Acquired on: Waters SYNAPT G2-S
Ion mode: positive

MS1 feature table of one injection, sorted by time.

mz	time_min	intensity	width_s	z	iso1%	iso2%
177.957	3.67	1.9e2	4	-	-	-
247.891	3.67	1.0e2	11	-	-	-
279.862	3.67	8.1e1	11	-	-	-
195.121	3.69	1.2e2	13	-	-	-
163.040	3.69	1.1e2	17	-	-	-
155.974	3.69	8.4e1	3	-	-	-
191.144	3.70	1.5e2	9	-	-	-
102.955	3.70	9.8e1	10	-	-	-
347.814	3.71	1.8e2	6	-	-	-
92.966	3.71	1.7e2	8	-	-	-
219.936	3.71	1.4e2	4	-	-	-
222.959	3.71	1.3e2	6	-	-	-
131.950	3.71	1.3e2	22	-	-	-
114.985	3.73	2.7e2	4	-	-	-
168.012	3.73	1.5e2	3	-	-	-
114.971	3.73	2.2e2	12	-	-	-
90.977	3.73	1.6e2	7	-	-	-
199.179	3.73	1.1e2	10	-	-	-
86.018	3.73	9.4e1	8	-	-	-
86.954	3.73	8.9e1	6	-	-	-
195.909	3.74	2.1e2	6	-	-	-
234.930	3.74	1.4e2	11	-	-	-
219.054	3.74	1.3e2	8	-	-	-
280.871	3.74	1.3e2	7	-	-	-
429.241	3.74	1.1e2	6	-	-	-
408.786	3.74	6.2e1	6	-	-	-
268.908	3.75	3.5e2	6	-	-	-
189.936	3.75	1.8e2	8	-	-	-
281.100	3.75	1.5e2	6	-	-	-
115.007	3.77	1.6e2	9	-	-	-
194.939	3.77	1.6e2	14	-	-	-
168.953	3.77	1.5e2	12	-	-	-
139.962	3.81	1.9e2	6	-	-	-
152.980	3.81	1.6e2	6	-	-	-
122.059	3.81	1.5e2	7	-	-	-
161.097	3.81	1.4e2	7	-	-	-
230.888	3.81	4.8e2	26	-	-	-
156.040	3.81	2.1e2	10	-	-	-
99.969	3.82	2.8e2	12	-	-	-
96.972	3.82	1.6e2	11	-	-	-
197.127	3.82	1.3e2	9	-	-	-
266.889	3.83	7.0e1	6	-	-	-
250.951	3.84	1.9e2	7	-	-	-
190.933	3.86	2.8e2	24	-	-	-
158.974	3.86	1.5e2	6	-	-	-
115.963	3.86	1.0e2	12	-	-	-
246.861	3.86	4.1e2	4	-	-	-
171.149	3.86	3.2e2	7	-	-	-
116.976	3.86	2.4e2	11	-	-	-
179.919	3.86	1.1e2	10	-	-	-
156.043	3.87	3.4e2	4	-	-	-
218.926	3.87	1.4e2	6	-	-	-
275.885	3.88	1.9e2	4	-	-	-
175.919	3.88	1.8e2	15	-	-	-
140.070	3.88	1.2e2	7	-	-	-
154.982	3.89	2.0e2	5	-	-	-
193.904	3.89	2.0e2	4	-	-	-
247.892	3.89	9.5e1	6	-	-	-
127.979	3.90	3.4e2	24	-	-	-
130.966	3.90	1.9e2	5	-	-	-
156.889	3.90	1.2e2	9	-	-	-
309.935	3.90	8.5e1	4	-	-	-
202.893	3.90	6.9e1	8	-	-	-
102.013	3.90	2.8e2	5	-	-	-
187.126	3.90	1.4e2	14	-	-	-
161.095	3.90	1.2e2	11	-	-	-
230.891	3.92	5.4e2	23	-	-	-
136.061	3.92	2.3e2	3	-	-	-
413.264	3.92	1.7e2	13	-	-	-
190.940	3.92	1.7e2	5	-	-	-
154.990	3.92	1.5e2	5	-	-	-
97.961	3.92	1.5e2	13	-	-	-
141.935	3.92	1.2e2	5	-	-	-
179.062	3.92	1.1e2	5	-	-	-
104.009	3.93	3.8e2	5	-	-	-
141.983	3.93	3.1e2	9	-	-	-
125.986	3.93	2.6e2	4	-	-	-
143.959	3.93	1.9e2	10	-	-	-
279.867	3.93	1.4e2	12	-	-	-
140.997	3.93	1.4e2	5	-	-	-
136.922	3.93	1.2e2	6	-	-	-
277.879	3.93	1.1e2	4	-	-	-
163.038	3.95	1.1e2	5	-	-	-
116.029	3.95	9.2e1	8	-	-	-
145.035	3.96	2.1e2	14	-	-	-
177.127	3.96	1.4e2	8	-	-	-
89.939	3.96	1.0e2	5	-	-	-
219.055	3.96	8.7e1	7	-	-	-
126.986	3.96	2.3e2	6	-	-	-
170.095	3.96	2.2e2	6	-	-	-
149.022	3.96	1.1e2	6	-	-	-
130.008	3.96	1.0e2	5	-	-	-
96.938	3.96	7.4e1	5	-	-	-
56.942	3.96	6.7e1	6	-	-	-
142.966	3.97	3.1e2	9	-	-	-
155.974	3.97	1.9e2	13	-	-	-
110.009	3.97	1.5e2	7	-	-	-
307.858	3.97	1.0e2	15	-	-	-
161.015	3.98	1.7e2	7	-	-	-
172.977	3.98	1.7e2	12	-	-	-
218.928	3.98	1.5e2	8	-	-	-
140.965	3.98	1.5e2	9	-	-	-
114.947	3.98	1.4e2	9	-	-	-
199.179	3.98	1.3e2	7	-	-	-
261.908	3.98	1.2e2	10	-	-	-
112.052	3.98	9.6e1	7	-	-	-
173.869	3.98	6.6e1	8	-	-	-
192.939	4.01	2.9e2	7	-	-	-
209.929	4.02	2.1e2	7	-	-	-
156.041	4.02	2.0e2	11	-	-	-
158.960	4.02	1.2e2	8	-	-	-
275.886	4.02	7.9e1	6	-	-	-
217.104	4.03	2.7e2	8	-	-	-
152.058	4.03	1.8e2	6	-	-	-
131.950	4.03	1.6e2	22	-	-	-
428.032	4.03	1.1e2	11	-	-	-
117.934	4.03	1.1e2	5	-	-	-
178.909	4.03	7.6e1	7	-	-	-
214.916	4.04	3.9e2	5	-	-	-
170.977	4.04	2.6e2	8	-	-	-
181.931	4.04	2.0e2	10	-	-	-
217.862	4.04	1.6e2	4	-	-	-
94.963	4.04	1.4e2	10	-	-	-
151.922	4.05	2.6e2	10	-	-	-
112.956	4.05	1.5e2	6	-	-	-
279.863	4.05	1.2e2	4	-	-	-
168.953	4.05	1.2e2	7	-	-	-
167.917	4.05	6.0e1	4	-	-	-
228.233	4.05	5.2e1	5	-	-	-
142.962	4.07	2.4e2	5	-	-	-
124.956	4.07	2.1e2	23	-	-	-
138.971	4.07	2.0e2	24	-	-	-
118.087	4.07	1.8e2	8	-	-	-
209.978	4.07	1.7e2	13	-	-	-
140.068	4.07	1.0e2	12	-	-	-
112.966	4.07	1.0e2	9	-	-	-
197.129	4.09	1.9e2	7	-	-	-
109.969	4.09	1.5e2	9	-	-	-
114.966	4.09	2.8e2	8	-	-	-
241.883	4.10	3.2e2	6	-	-	-
258.887	4.10	2.9e2	2	-	-	-
247.890	4.10	1.6e2	5	-	-	-
170.974	4.10	9.5e1	3	-	-	-
98.984	4.11	1.6e2	6	-	-	-
92.967	4.11	7.9e1	4	-	-	-
191.940	4.12	4.1e2	16	-	-	-
141.936	4.12	1.5e2	4	-	-	-
114.983	4.12	1.2e2	10	-	-	-
115.963	4.12	1.1e2	4	-	-	-
100.957	4.13	3.2e2	11	-	-	-
100.932	4.13	2.5e2	7	-	-	-
155.973	4.13	1.9e2	5	-	-	-
176.983	4.13	1.5e2	6	-	-	-
112.969	4.13	1.3e2	5	-	-	-
135.993	4.13	1.0e2	4	-	-	-
127.980	4.14	3.9e2	7	-	-	-
210.930	4.14	8.9e1	4	-	-	-
219.054	4.14	2.2e2	4	-	-	-
114.972	4.14	1.7e2	1	-	-	-
191.142	4.14	1.6e2	13	-	-	-
194.937	4.14	1.4e2	8	-	-	-
110.009	4.14	1.4e2	9	-	-	-
275.890	4.14	8.9e1	3	-	-	-
101.941	4.14	7.5e1	12	-	-	-
217.859	4.15	1.6e2	2	-	-	-
189.937	4.15	1.6e2	7	-	-	-
141.984	4.16	3.0e2	6	-	-	-
126.986	4.16	1.9e2	10	-	-	-
131.930	4.17	2.2e2	6	-	-	-
142.968	4.17	2.1e2	9	-	-	-
179.918	4.17	1.6e2	6	-	-	-
161.095	4.17	8.1e1	9	-	-	-
190.937	4.18	2.0e2	5	-	-	-
177.957	4.18	1.3e2	9	-	-	-
161.012	4.19	2.3e2	17	-	-	-
143.959	4.19	2.1e2	6	-	-	-
170.976	4.19	2.1e2	4	-	-	-
210.933	4.19	9.9e1	6	-	-	-
183.113	4.22	3.3e2	8	-	-	-
219.897	4.22	2.7e2	8	-	-	-
301.075	4.22	2.5e2	5	-	-	-
428.037	4.22	2.1e2	4	-	-	-
103.956	4.22	1.9e2	22	-	-	-
140.962	4.22	1.6e2	8	-	-	-
279.865	4.22	1.4e2	9	-	-	-
319.952	4.22	1.4e2	9	-	-	-
218.933	4.22	1.1e2	9	-	-	-
261.908	4.22	1.0e2	11	-	-	-
280.870	4.24	1.5e2	7	-	-	-
86.953	4.24	1.1e2	12	-	-	-
116.976	4.25	2.4e2	21	-	-	-
136.059	4.25	1.6e2	7	-	-	-
112.052	4.25	8.9e1	5	-	-	-
135.991	4.25	2.1e2	3	-	-	-
96.972	4.25	1.1e2	9	-	-	-
171.149	4.26	3.9e2	5	-	-	-
141.935	4.26	1.4e2	2	-	-	-
115.008	4.26	8.4e1	6	-	-	-
99.969	4.27	3.5e2	2	-	-	-
259.894	4.27	1.7e2	4	-	-	-
197.128	4.27	1.5e2	6	-	-	-
158.973	4.27	1.0e2	5	-	-	-
81.951	4.27	8.9e1	4	-	-	-
154.989	4.27	7.8e1	4	-	-	-
307.864	4.27	6.3e1	4	-	-	-
219.052	4.28	1.9e2	5	-	-	-
149.023	4.28	1.7e2	18	-	-	-
209.927	4.29	3.8e2	5	-	-	-
190.933	4.29	3.7e2	12	-	-	-
246.862	4.29	3.1e2	5	-	-	-
131.930	4.29	2.7e2	6	-	-	-
157.082	4.29	2.0e2	9	-	-	-
191.143	4.29	1.5e2	4	-	-	-
347.814	4.29	1.0e2	4	-	-	-
104.009	4.30	3.5e2	7	-	-	-
214.917	4.30	3.4e2	4	-	-	-
201.886	4.30	2.8e2	10	-	-	-
112.956	4.30	2.4e2	2	-	-	-
114.970	4.31	2.6e2	8	-	-	-
98.972	4.31	2.4e2	2	-	-	-
245.893	4.31	2.1e2	2	-	-	-
210.931	4.31	1.5e2	5	-	-	-
140.967	4.31	1.3e2	10	-	-	-
93.974	4.31	1.3e2	4	-	-	-
195.121	4.31	1.1e2	11	-	-	-
170.978	4.31	3.2e2	1	-	-	-
184.993	4.31	1.8e2	4	-	-	-
201.863	4.31	9.9e1	6	-	-	-
173.078	4.32	5.3e2	34	-	-	-
222.958	4.32	8.1e1	6	-	-	-
230.888	4.33	5.6e2	6	-	-	-
141.002	4.33	3.0e2	5	-	-	-
144.983	4.33	7.2e1	6	-	-	-
280.872	4.33	2.2e2	4	-	-	-
307.856	4.33	2.1e2	2	-	-	-
177.949	4.33	1.3e2	2	-	-	-
189.936	4.33	1.3e2	9	-	-	-
234.937	4.33	1.1e2	5	-	-	-
295.836	4.33	7.1e1	4	-	-	-
102.013	4.34	3.4e2	8	-	-	-
117.960	4.34	6.5e1	3	-	-	-
195.912	4.35	4.9e2	4	-	-	-
191.941	4.35	4.2e2	3	-	-	-
279.863	4.35	1.5e2	6	-	-	-
190.937	4.35	1.4e2	7	-	-	-
213.888	4.36	2.6e2	9	-	-	-
98.970	4.36	2.4e2	10	-	-	-
70.941	4.36	1.3e2	6	-	-	-
192.939	4.38	2.6e2	5	-	-	-
126.987	4.38	2.6e2	3	-	-	-
428.034	4.38	1.9e2	5	-	-	-
127.956	4.38	1.6e2	8	-	-	-
275.885	4.38	1.6e2	6	-	-	-
125.106	4.38	1.2e2	8	-	-	-
268.908	4.38	3.2e2	8	-	-	-
301.074	4.38	2.4e2	3	-	-	-
236.938	4.38	1.8e2	10	-	-	-
247.892	4.38	1.6e2	8	-	-	-
179.917	4.38	1.5e2	5	-	-	-
158.962	4.38	1.2e2	5	-	-	-
177.958	4.39	1.5e2	5	-	-	-
142.967	4.39	1.4e2	7	-	-	-
170.095	4.39	1.4e2	7	-	-	-
161.095	4.39	1.4e2	7	-	-	-
165.981	4.39	9.8e1	4	-	-	-
115.964	4.39	8.3e1	6	-	-	-
138.056	4.39	7.2e1	5	-	-	-
230.891	4.39	5.0e2	4	-	-	-
241.883	4.39	4.3e2	3	-	-	-
214.914	4.39	2.4e2	4	-	-	-
217.859	4.39	1.6e2	10	-	-	-
133.928	4.39	8.5e1	4	-	-	-
191.934	4.39	1.3e2	5	-	-	-
176.985	4.39	1.1e2	7	-	-	-
140.067	4.39	9.6e1	4	-	-	-
210.930	4.43	7.6e1	4	-	-	-
131.950	4.43	2.6e2	4	-	-	-
183.112	4.43	2.2e2	5	-	-	-
279.866	4.43	1.4e2	7	-	-	-
145.035	4.44	1.4e2	3	-	-	-
92.967	4.45	1.2e2	11	-	-	-
201.867	4.45	8.6e1	3	-	-	-
151.921	4.46	3.8e2	2	-	-	-
114.965	4.46	2.0e2	2	-	-	-
247.886	4.46	1.4e2	7	-	-	-
207.983	4.46	1.3e2	4	-	-	-
127.956	4.46	1.0e2	1	-	-	-
171.148	4.46	3.0e2	10	-	-	-
246.863	4.46	2.8e2	2	-	-	-
114.968	4.46	2.6e2	4	-	-	-
172.977	4.46	1.9e2	2	-	-	-
152.056	4.46	1.8e2	4	-	-	-
109.968	4.46	9.5e1	5	-	-	-
140.998	4.46	1.6e2	3	-	-	-
97.961	4.46	1.1e2	2	-	-	-
268.912	4.47	3.6e2	3	-	-	-
218.107	4.47	1.4e2	3	-	-	-
166.957	4.47	1.2e2	5	-	-	-
130.008	4.47	9.3e1	1	-	-	-
141.002	4.47	2.3e2	5	-	-	-
161.012	4.47	2.2e2	2	-	-	-
429.238	4.47	2.2e2	2	-	-	-
193.927	4.48	3.4e2	2	-	-	-
142.964	4.48	2.5e2	8	-	-	-
130.966	4.48	2.4e2	16	-	-	-
201.886	4.48	2.2e2	1	-	-	-
118.086	4.48	2.2e2	5	-	-	-
141.984	4.48	1.9e2	7	-	-	-
175.920	4.48	1.5e2	7	-	-	-
140.964	4.48	1.5e2	3	-	-	-
189.941	4.48	1.0e2	1	-	-	-
173.077	4.48	5.4e2	2	-	-	-
209.980	4.48	1.4e2	2	-	-	-
135.044	4.48	9.4e1	3	-	-	-
149.023	4.48	3.3e2	2	-	-	-
167.916	4.48	1.5e2	5	-	-	-
101.939	4.48	1.4e2	2	-	-	-
130.065	4.48	1.3e2	11	-	-	-
307.857	4.48	1.3e2	3	-	-	-
268.908	4.49	4.2e2	3	-	-	-
134.942	4.49	1.8e2	2	-	-	-
152.981	4.49	1.7e2	7	-	-	-
150.916	4.49	9.2e1	1	-	-	-
194.117	4.50	5.2e2	6	-	-	-
222.960	4.50	1.3e2	5	-	-	-
179.915	4.50	1.0e2	2	-	-	-
137.963	4.50	4.6e2	4	-	-	-
192.949	4.50	3.7e2	5	-	-	-
189.936	4.50	1.4e2	4	-	-	-
168.955	4.50	8.2e1	3	-	-	-
281.101	4.50	6.4e1	3	-	-	-
103.955	4.51	1.8e2	4	-	-	-
392.813	4.51	1.3e2	5	-	-	-
191.940	4.52	5.1e2	3	-	-	-
176.984	4.52	2.7e2	4	-	-	-
140.960	4.52	1.8e2	3	-	-	-
172.976	4.52	1.6e2	5	-	-	-
99.971	4.52	1.6e2	4	-	-	-
140.996	4.52	1.4e2	5	-	-	-
275.883	4.52	1.3e2	3	-	-	-
122.060	4.52	1.2e2	5	-	-	-
233.098	4.52	1.1e2	6	-	-	-
136.921	4.52	1.1e2	4	-	-	-
246.863	4.53	3.3e2	3	-	-	-
182.191	4.53	1.5e2	3	-	-	-
140.969	4.53	1.3e2	4	-	-	-
88.982	4.53	9.3e1	4	-	-	-
111.092	4.53	7.6e1	2	-	-	-
111.968	4.53	2.6e2	6	-	-	-
158.961	4.53	1.4e2	8	-	-	-
93.974	4.54	1.4e2	2	-	-	-
96.971	4.54	1.3e2	3	-	-	-
201.887	4.55	3.1e2	3	-	-	-
413.265	4.55	2.1e2	3	-	-	-
133.928	4.55	1.7e2	3	-	-	-
181.931	4.55	3.0e2	4	-	-	-
144.081	4.55	1.5e2	3	-	-	-
184.884	4.56	3.5e2	1	-	-	-
218.867	4.56	2.2e2	5	-	-	-
155.974	4.56	1.4e2	4	-	-	-
223.908	4.56	9.7e1	3	-	-	-
209.928	4.56	3.5e2	6	-	-	-
138.972	4.56	1.7e2	16	-	-	-
153.912	4.56	1.4e2	3	-	-	-
217.858	4.56	1.1e2	4	-	-	-
200.142	4.56	1.0e2	3	-	-	-
230.889	4.57	3.7e2	6	-	-	-
127.979	4.57	2.7e2	7	-	-	-
218.926	4.57	1.9e2	6	-	-	-
138.969	4.57	1.1e2	6	-	-	-
261.905	4.57	1.1e2	2	-	-	-
688.153	4.57	9.5e1	5	-	-	-
134.942	4.57	1.8e2	7	-	-	-
428.036	4.57	1.6e2	1	-	-	-
141.935	4.57	1.5e2	9	-	-	-
395.673	4.57	1.4e2	3	-	-	-
135.991	4.57	1.3e2	4	-	-	-
163.038	4.57	1.2e2	4	-	-	-
347.814	4.58	1.7e2	7	-	-	-
136.061	4.59	3.3e2	11	-	-	-
95.973	4.59	2.4e2	11	-	-	-
109.968	4.59	2.3e2	3	-	-	-
219.899	4.59	2.1e2	2	-	-	-
143.959	4.59	1.2e2	4	-	-	-
323.831	4.59	6.9e1	6	-	-	-
307.858	4.59	1.4e2	3	-	-	-
135.043	4.59	1.1e2	3	-	-	-
125.987	4.60	2.5e2	6	-	-	-
104.009	4.60	2.3e2	3	-	-	-
151.924	4.60	2.2e2	3	-	-	-
139.963	4.60	1.8e2	7	-	-	-
130.968	4.60	1.3e2	6	-	-	-
117.934	4.60	8.0e1	5	-	-	-
161.095	4.61	2.1e2	5	-	-	-
177.958	4.61	1.4e2	5	-	-	-
193.905	4.61	1.4e2	9	-	-	-
182.029	4.64	1.6e2	3	-	-	-
144.983	4.65	1.7e2	4	-	-	-
140.068	4.65	1.7e2	9	-	-	-
116.028	4.65	8.5e1	5	-	-	-
